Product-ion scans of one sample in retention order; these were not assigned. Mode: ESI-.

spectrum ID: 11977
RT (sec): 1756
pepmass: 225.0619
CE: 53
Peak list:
180.4236 (92.5)
134.0263 (94.2)
91.9900 (100.0)
89.8075 (87.9)
71.4486 (92.7)
62.8520 (79.5)
61.9883 (86.3)
58.8656 (71.9)
51.4781 (71.9)
$$$$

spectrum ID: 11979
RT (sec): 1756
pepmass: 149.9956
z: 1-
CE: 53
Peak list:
108.0219 (61.4)
104.9750 (49.3)
91.9918 (100.0)
65.9986 (56.5)
$$$$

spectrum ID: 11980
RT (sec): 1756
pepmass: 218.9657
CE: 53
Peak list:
154.9490 (36.5)
134.0530 (20.3)
112.9875 (22.0)
91.9895 (41.0)
70.8810 (16.2)
68.9959 (81.2)
61.9884 (100.0)
$$$$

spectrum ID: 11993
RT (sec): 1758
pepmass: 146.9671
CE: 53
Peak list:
61.9883 (100.0)
$$$$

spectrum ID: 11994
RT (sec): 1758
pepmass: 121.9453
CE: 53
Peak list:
61.9884 (100.0)
$$$$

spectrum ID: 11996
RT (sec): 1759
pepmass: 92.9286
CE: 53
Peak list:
92.9289 (100.0)
65.0145 (63.3)
$$$$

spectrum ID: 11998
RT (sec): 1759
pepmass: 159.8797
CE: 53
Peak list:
159.8794 (34.2)
141.8689 (48.9)
138.1679 (27.9)
91.9901 (45.5)
61.9883 (100.0)
51.0035 (19.5)
$$$$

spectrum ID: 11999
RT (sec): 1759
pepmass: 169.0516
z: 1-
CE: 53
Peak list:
169.0520 (60.8)
119.1380 (55.9)
91.9921 (100.0)
83.0144 (45.7)
75.0401 (52.0)
64.9836 (42.9)
$$$$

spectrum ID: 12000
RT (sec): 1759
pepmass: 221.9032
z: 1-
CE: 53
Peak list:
169.0445 (69.5)
137.9455 (59.6)
96.1089 (55.8)
91.9902 (100.0)
75.0337 (65.6)
$$$$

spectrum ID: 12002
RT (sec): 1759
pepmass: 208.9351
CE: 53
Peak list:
200.6718 (66.0)
158.4337 (58.6)
145.3187 (58.3)
91.9909 (100.0)
75.8396 (51.4)
53.0632 (57.9)
$$$$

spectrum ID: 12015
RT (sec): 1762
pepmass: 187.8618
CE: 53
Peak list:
187.8621 (5.7)
159.8801 (39.1)
141.8694 (65.0)
61.9883 (100.0)
$$$$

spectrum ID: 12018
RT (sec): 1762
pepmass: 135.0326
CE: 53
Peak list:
135.0330 (71.5)
92.0263 (100.0)
91.9895 (15.8)
66.0098 (25.7)
65.0146 (43.8)
$$$$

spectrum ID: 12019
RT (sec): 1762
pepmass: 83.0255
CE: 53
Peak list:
83.0257 (100.0)
79.5977 (11.0)
76.6135 (11.7)
75.0338 (11.4)
74.1995 (10.0)
52.0992 (10.2)
51.5883 (9.3)
$$$$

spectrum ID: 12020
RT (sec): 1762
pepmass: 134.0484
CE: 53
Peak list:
134.0482 (100.0)
132.2178 (18.7)
115.5961 (18.4)
110.5439 (20.0)
107.0375 (45.3)
91.9921 (28.2)
51.2535 (17.6)
$$$$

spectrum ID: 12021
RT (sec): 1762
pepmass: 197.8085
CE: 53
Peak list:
162.8413 (90.6)
160.8444 (35.4)
91.9909 (36.0)
68.9959 (22.2)
68.0473 (20.0)
61.9886 (100.0)
55.0381 (17.9)
$$$$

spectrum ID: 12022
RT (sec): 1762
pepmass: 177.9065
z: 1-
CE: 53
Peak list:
119.5714 (16.1)
100.3294 (14.8)
94.8681 (15.3)
61.9883 (100.0)
$$$$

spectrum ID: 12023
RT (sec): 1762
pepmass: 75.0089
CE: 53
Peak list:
75.0091 (100.0)
55.1695 (14.5)
$$$$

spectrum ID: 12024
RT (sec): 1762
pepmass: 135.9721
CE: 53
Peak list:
135.9722 (19.4)
121.1378 (8.1)
97.0899 (6.4)
61.9883 (100.0)
$$$$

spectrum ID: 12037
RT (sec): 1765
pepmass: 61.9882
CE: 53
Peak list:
61.9883 (100.0)
$$$$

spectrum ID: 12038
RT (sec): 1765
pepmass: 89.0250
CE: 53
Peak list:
89.0252 (100.0)
80.5598 (4.8)
53.1230 (4.0)
51.2099 (4.1)
$$$$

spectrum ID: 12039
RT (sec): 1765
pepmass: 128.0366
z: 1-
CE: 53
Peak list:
128.0368 (100.0)
91.9918 (20.8)
76.9072 (12.1)
73.0732 (14.5)
66.9134 (12.0)
$$$$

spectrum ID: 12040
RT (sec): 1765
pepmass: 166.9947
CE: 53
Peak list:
130.8800 (16.7)
78.0183 (14.6)
73.0541 (15.3)
68.9957 (100.0)
$$$$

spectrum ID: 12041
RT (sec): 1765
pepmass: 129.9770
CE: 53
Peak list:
103.5146 (6.3)
84.3044 (5.1)
81.9609 (5.7)
65.0888 (5.5)
61.9883 (100.0)
50.4972 (4.9)
$$$$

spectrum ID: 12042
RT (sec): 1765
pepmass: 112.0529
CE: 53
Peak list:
112.0530 (100.0)
91.9909 (30.5)
88.9065 (28.6)
79.9078 (26.0)
$$$$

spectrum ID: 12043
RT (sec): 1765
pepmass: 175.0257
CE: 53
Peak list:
150.0153 (71.1)
128.1344 (64.6)
91.9926 (82.3)
87.0093 (100.0)
67.9250 (53.6)
61.9884 (65.2)
$$$$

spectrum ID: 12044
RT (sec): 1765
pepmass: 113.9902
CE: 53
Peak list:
72.4013 (34.9)
69.9993 (100.0)
68.9960 (44.6)
54.6974 (26.8)
50.0022 (30.0)
$$$$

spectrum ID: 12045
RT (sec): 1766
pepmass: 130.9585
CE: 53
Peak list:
96.4708 (73.0)
86.9410 (100.0)
62.2892 (83.9)
55.6331 (78.2)
53.7606 (68.9)
$$$$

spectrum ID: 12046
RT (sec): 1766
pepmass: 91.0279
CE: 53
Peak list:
82.2825 (100.0)
68.1575 (89.9)
$$$$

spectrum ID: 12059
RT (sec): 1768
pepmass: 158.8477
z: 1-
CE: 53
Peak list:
106.8705 (65.8)
103.4920 (79.6)
91.9918 (100.0)
54.1208 (62.1)
51.6325 (57.2)
$$$$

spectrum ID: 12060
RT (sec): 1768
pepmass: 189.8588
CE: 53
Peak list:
189.8590 (4.6)
161.8770 (34.5)
143.8666 (49.3)
61.9883 (100.0)
$$$$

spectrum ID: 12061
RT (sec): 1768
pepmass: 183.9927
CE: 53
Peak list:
113.9906 (17.5)
112.9870 (7.6)
69.9992 (58.1)
68.9958 (100.0)
$$$$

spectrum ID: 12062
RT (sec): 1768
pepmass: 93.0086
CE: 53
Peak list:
93.0106 (97.1)
65.0148 (100.0)
64.0070 (29.4)
59.9910 (22.8)
$$$$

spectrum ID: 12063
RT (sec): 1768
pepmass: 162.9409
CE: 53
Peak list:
91.9923 (4.0)
61.9883 (100.0)
$$$$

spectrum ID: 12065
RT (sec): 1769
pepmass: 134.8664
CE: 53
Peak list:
134.8669 (100.0)
92.0263 (65.5)
91.9918 (22.3)
79.9581 (12.2)
65.0148 (35.3)
$$$$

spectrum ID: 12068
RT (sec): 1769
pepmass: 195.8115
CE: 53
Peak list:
160.8435 (100.0)
89.0492 (38.9)
86.7864 (41.2)
83.6059 (41.9)
61.9883 (48.5)
$$$$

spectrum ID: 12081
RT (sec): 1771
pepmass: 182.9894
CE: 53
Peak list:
112.9871 (25.5)
68.9958 (100.0)
$$$$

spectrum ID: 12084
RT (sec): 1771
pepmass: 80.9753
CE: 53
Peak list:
74.2224 (91.4)
73.3741 (90.4)
71.5534 (97.3)
58.4086 (100.0)
50.9773 (79.8)
$$$$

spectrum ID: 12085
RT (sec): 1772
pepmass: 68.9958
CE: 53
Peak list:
61.2351 (100.0)
53.8160 (92.1)
$$$$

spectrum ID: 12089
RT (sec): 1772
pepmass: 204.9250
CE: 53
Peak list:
182.8664 (7.0)
99.9268 (7.8)
70.0044 (5.9)
61.9883 (100.0)
$$$$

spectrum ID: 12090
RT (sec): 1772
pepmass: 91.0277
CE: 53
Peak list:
86.7101 (100.0)
78.8424 (93.7)
55.2218 (78.9)
52.5356 (83.8)
$$$$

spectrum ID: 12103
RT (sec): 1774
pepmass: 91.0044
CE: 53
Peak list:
86.9483 (98.1)
85.7081 (79.3)
79.7734 (85.8)
75.2480 (75.2)
60.5938 (100.0)
59.8486 (81.2)
52.8114 (70.2)
$$$$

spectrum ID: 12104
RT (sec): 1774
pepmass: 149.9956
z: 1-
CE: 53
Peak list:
149.9955 (100.0)
106.0061 (46.2)
93.9542 (19.6)
91.9903 (28.8)
$$$$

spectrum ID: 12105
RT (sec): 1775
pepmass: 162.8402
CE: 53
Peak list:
162.8407 (47.3)
61.9883 (100.0)
$$$$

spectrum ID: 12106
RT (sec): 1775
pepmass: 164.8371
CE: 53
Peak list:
164.8373 (100.0)
91.9916 (37.8)
85.0808 (15.9)
66.0403 (15.9)
61.9883 (35.1)
59.0502 (13.7)
58.9132 (12.3)
$$$$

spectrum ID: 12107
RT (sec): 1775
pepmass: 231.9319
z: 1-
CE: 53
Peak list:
169.1734 (4.7)
137.1440 (4.6)
99.9268 (15.7)
91.9912 (8.5)
87.9451 (5.0)
61.9883 (100.0)
$$$$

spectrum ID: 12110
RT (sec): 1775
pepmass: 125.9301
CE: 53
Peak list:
125.9303 (100.0)
101.2889 (48.6)
94.2795 (54.4)
77.1939 (45.4)
65.9988 (61.0)
50.9025 (35.8)
$$$$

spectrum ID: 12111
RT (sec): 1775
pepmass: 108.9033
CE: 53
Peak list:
91.9940 (100.0)
91.9887 (62.7)
70.9699 (50.3)
60.0811 (50.6)
55.9831 (54.6)
$$$$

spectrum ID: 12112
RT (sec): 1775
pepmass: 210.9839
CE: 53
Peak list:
128.4747 (63.9)
120.4276 (51.0)
107.8020 (52.7)
105.5110 (51.7)
91.9919 (100.0)
70.0712 (52.3)
68.9957 (67.2)
62.5943 (45.9)
56.4282 (43.6)
50.8893 (48.2)
$$$$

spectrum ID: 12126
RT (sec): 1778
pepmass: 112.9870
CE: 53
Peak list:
68.9958 (100.0)
$$$$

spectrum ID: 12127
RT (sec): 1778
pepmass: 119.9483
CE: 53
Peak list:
61.9884 (100.0)
$$$$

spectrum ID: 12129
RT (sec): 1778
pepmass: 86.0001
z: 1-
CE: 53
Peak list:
86.0002 (100.0)
66.2000 (4.9)
63.4277 (6.2)
56.8723 (4.9)
$$$$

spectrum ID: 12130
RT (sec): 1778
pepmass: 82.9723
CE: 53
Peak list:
66.9263 (100.0)
59.0249 (88.7)
$$$$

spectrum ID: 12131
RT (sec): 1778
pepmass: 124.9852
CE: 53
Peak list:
96.9609 (6.0)
91.9898 (7.9)
61.9883 (100.0)
$$$$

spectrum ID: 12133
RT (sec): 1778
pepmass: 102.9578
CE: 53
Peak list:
91.9899 (52.8)
85.2230 (29.3)
85.0701 (29.2)
81.7100 (33.1)
77.3117 (30.1)
67.3685 (24.9)
61.9884 (100.0)
51.8781 (26.0)
$$$$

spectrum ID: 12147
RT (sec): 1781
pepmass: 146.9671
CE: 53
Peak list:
61.9883 (100.0)
$$$$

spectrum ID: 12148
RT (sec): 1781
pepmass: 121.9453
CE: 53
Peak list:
61.9884 (100.0)
$$$$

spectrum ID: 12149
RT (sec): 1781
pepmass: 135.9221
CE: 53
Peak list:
83.2062 (5.1)
66.3757 (5.0)
61.9884 (100.0)
58.3565 (4.6)
51.4975 (4.5)
$$$$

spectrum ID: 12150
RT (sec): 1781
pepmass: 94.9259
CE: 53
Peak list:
94.9260 (100.0)
70.6437 (35.3)
56.3740 (31.4)
55.8915 (35.2)
55.2747 (33.6)
51.0067 (32.7)
50.5270 (32.3)
50.4320 (39.0)
$$$$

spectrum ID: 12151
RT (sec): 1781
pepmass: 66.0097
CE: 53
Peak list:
66.0098 (100.0)
$$$$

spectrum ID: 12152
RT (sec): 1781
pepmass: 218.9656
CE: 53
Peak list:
201.8876 (17.6)
154.9224 (16.5)
142.0331 (17.2)
127.1330 (14.9)
112.9870 (27.6)
91.9931 (22.3)
68.9958 (100.0)
61.9883 (68.7)
$$$$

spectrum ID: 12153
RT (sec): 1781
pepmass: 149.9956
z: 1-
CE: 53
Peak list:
121.5816 (62.2)
107.2840 (84.1)
92.9293 (74.5)
91.9895 (100.0)
88.1200 (56.1)
59.7294 (59.0)
57.1733 (51.2)
$$$$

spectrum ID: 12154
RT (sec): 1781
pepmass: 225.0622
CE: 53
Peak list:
163.6269 (100.0)
121.2863 (85.7)
103.5090 (91.4)
76.2723 (85.4)
74.3770 (73.2)
64.4704 (66.3)
$$$$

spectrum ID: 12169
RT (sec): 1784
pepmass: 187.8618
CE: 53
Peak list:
171.7948 (4.9)
159.8803 (25.9)
141.8693 (52.1)
61.9883 (100.0)
$$$$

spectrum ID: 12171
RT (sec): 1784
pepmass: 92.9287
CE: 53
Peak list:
92.9290 (99.3)
71.0481 (25.4)
65.9987 (31.6)
65.0146 (100.0)
$$$$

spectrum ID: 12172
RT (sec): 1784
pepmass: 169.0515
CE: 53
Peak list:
169.0517 (72.4)
165.8822 (63.2)
91.9933 (80.8)
91.9886 (100.0)
61.9745 (53.0)
57.0348 (70.6)
56.0466 (60.4)
$$$$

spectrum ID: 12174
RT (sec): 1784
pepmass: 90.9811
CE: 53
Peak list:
86.7292 (92.5)
85.6148 (100.0)
78.4976 (83.8)
74.7827 (77.3)
58.4836 (80.7)
$$$$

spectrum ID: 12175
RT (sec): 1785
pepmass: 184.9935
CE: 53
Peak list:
174.0221 (19.7)
85.0807 (16.7)
68.9959 (100.0)
61.9885 (16.3)
$$$$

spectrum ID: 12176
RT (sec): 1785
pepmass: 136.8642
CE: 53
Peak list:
136.8639 (100.0)
135.1637 (30.2)
91.9903 (51.4)
79.9582 (43.9)
71.0796 (29.2)
65.0144 (28.5)
$$$$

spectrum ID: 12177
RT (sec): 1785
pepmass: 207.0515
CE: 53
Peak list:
203.5660 (25.3)
188.0922 (21.4)
181.4465 (25.0)
91.9912 (26.8)
71.4567 (20.0)
68.2260 (18.6)
61.9883 (100.0)
54.7349 (20.6)
53.3335 (16.7)
50.0853 (16.4)
$$$$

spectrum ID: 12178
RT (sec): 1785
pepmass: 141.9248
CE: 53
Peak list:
109.9353 (41.1)
99.9268 (100.0)
91.9919 (41.7)
83.9690 (22.0)
$$$$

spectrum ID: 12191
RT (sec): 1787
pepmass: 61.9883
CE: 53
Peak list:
61.9883 (100.0)
$$$$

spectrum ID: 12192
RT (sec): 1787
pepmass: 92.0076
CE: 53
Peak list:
70.7565 (100.0)
56.0214 (70.1)
55.5373 (75.0)
55.2441 (79.5)
54.4265 (82.5)
53.0747 (90.5)
$$$$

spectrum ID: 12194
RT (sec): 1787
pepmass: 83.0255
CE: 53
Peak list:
83.0255 (100.0)
80.2185 (11.3)
73.0314 (10.9)
71.3827 (11.7)
70.0899 (9.7)
58.5085 (10.2)
56.3903 (8.1)
54.7903 (8.2)
$$$$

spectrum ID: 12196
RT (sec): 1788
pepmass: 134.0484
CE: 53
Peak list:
134.0487 (100.0)
126.8480 (21.3)
107.0376 (45.9)
102.0312 (24.7)
90.0825 (22.3)
65.9673 (27.8)
$$$$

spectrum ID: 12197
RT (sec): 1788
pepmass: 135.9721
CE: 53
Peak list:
135.9722 (20.5)
91.9916 (8.4)
62.9538 (5.3)
61.9883 (100.0)
$$$$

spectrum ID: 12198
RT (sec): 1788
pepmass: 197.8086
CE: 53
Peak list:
162.8407 (62.6)
160.8436 (39.9)
86.0464 (24.9)
77.9431 (26.2)
74.0051 (28.9)
68.9958 (35.1)
61.9885 (100.0)
52.0770 (27.2)
$$$$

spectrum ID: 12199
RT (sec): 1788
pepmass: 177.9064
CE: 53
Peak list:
143.1644 (14.7)
85.0629 (12.5)
71.1170 (11.3)
69.5104 (12.8)
61.9883 (100.0)
61.8538 (11.7)
$$$$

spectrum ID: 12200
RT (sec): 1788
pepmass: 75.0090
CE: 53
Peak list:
75.0090 (100.0)
70.0295 (18.5)
65.3824 (18.6)
59.1667 (17.0)
56.6861 (17.7)
56.3816 (16.8)
$$$$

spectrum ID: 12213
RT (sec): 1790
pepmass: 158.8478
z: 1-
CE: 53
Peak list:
90.3512 (85.1)
83.1566 (82.6)
70.8127 (100.0)
69.2568 (81.3)
53.3782 (70.1)
$$$$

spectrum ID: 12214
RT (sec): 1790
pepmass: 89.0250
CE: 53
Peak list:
89.0251 (100.0)
64.5149 (5.1)
63.8329 (5.0)
62.5154 (4.3)
59.3364 (5.2)
57.3340 (4.5)
56.0520 (4.2)
55.8277 (4.3)
55.0132 (4.8)
$$$$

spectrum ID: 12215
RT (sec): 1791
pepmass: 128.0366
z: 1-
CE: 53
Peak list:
128.0366 (100.0)
104.9387 (11.6)
94.0343 (11.2)
92.0766 (12.0)
91.9916 (20.9)
$$$$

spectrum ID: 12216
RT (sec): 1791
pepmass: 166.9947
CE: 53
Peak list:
125.9034 (12.8)
108.8680 (14.8)
107.0679 (13.5)
85.9509 (11.1)
79.9317 (13.6)
76.0306 (11.8)
68.9959 (100.0)
58.9598 (14.0)
$$$$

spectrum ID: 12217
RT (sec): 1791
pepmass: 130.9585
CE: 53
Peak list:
122.9958 (100.0)
88.9742 (91.7)
61.5765 (87.2)
51.1540 (92.1)
$$$$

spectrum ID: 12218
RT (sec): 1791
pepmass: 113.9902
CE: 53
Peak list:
69.9995 (61.8)
68.9959 (100.0)
65.9300 (37.2)
63.0270 (39.0)
$$$$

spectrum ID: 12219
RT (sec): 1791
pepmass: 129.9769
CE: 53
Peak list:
126.3199 (9.8)
70.0812 (9.1)
61.9884 (100.0)
50.2257 (7.6)
$$$$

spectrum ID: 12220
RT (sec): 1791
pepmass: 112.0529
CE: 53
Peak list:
112.0531 (100.0)
91.9907 (33.7)
79.3684 (25.3)
70.7115 (23.6)
68.6475 (25.6)
63.2543 (22.5)
58.1785 (22.8)
51.8904 (22.4)
$$$$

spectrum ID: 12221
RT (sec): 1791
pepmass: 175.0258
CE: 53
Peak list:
135.9693 (45.3)
92.0200 (40.6)
91.9935 (54.2)
87.0094 (100.0)
72.8834 (42.6)
$$$$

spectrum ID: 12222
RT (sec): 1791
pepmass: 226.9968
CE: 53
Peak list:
119.1108 (46.7)
114.0531 (40.5)
91.9908 (100.0)
90.8809 (36.7)
$$$$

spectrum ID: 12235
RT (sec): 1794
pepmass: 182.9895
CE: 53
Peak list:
112.9869 (26.2)
68.9958 (100.0)
$$$$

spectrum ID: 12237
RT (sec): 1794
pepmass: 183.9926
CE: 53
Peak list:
113.9904 (19.8)
112.9871 (12.3)
69.9993 (52.3)
68.9958 (100.0)
$$$$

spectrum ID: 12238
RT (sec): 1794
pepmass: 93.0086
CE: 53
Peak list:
93.0104 (100.0)
65.9988 (33.0)
65.0148 (54.2)
50.0608 (13.5)
$$$$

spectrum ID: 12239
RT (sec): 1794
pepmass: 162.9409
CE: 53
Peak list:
91.9909 (6.8)
61.9883 (100.0)
$$$$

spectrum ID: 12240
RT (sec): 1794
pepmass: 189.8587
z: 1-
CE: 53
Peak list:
161.8768 (32.6)
143.8663 (61.2)
91.9923 (11.0)
89.0196 (8.3)
83.0247 (9.9)
65.9632 (8.6)
61.9884 (100.0)
$$$$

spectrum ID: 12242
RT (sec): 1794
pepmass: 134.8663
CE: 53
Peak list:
134.8668 (100.0)
92.0262 (67.0)
91.9909 (28.3)
65.0145 (29.4)
55.9983 (11.1)
$$$$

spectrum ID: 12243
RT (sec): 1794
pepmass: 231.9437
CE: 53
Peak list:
219.9180 (5.7)
99.9268 (21.1)
93.9104 (7.2)
92.9284 (5.4)
91.9933 (6.3)
61.9884 (100.0)
59.0455 (4.9)
56.9039 (5.1)
$$$$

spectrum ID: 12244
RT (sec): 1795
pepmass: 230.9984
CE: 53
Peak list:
159.0047 (13.2)
112.9871 (20.7)
91.9920 (29.2)
68.9958 (100.0)
65.0463 (11.1)
61.8927 (10.9)
$$$$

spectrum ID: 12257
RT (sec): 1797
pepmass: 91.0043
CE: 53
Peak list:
71.0662 (82.8)
70.7747 (82.7)
67.5114 (100.0)
61.4681 (83.8)
$$$$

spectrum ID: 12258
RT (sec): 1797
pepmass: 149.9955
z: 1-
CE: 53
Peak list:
149.9957 (100.0)
106.0060 (40.5)
105.1050 (16.1)
74.9220 (14.6)
$$$$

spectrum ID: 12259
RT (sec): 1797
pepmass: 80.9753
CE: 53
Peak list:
70.2601 (91.5)
69.7030 (92.9)
68.3635 (100.0)
65.5760 (88.8)
$$$$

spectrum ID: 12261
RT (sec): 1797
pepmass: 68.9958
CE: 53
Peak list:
61.1168 (100.0)
54.3401 (90.4)
$$$$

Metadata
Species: Mus musculus
Mass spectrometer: Thermo Q Exactive Orbitrap
Preparation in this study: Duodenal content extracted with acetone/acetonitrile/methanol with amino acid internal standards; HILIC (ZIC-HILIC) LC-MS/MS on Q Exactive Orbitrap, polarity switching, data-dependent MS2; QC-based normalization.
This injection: time: 4 h after injection; material: duodenum intestinal content; treatment: vehicle (saline); sample source: Intestinal content; chromatography: HILIC; Merck SeQuant ZIC-HILIC (150 x 2.1 mm, 5 µm)
Project: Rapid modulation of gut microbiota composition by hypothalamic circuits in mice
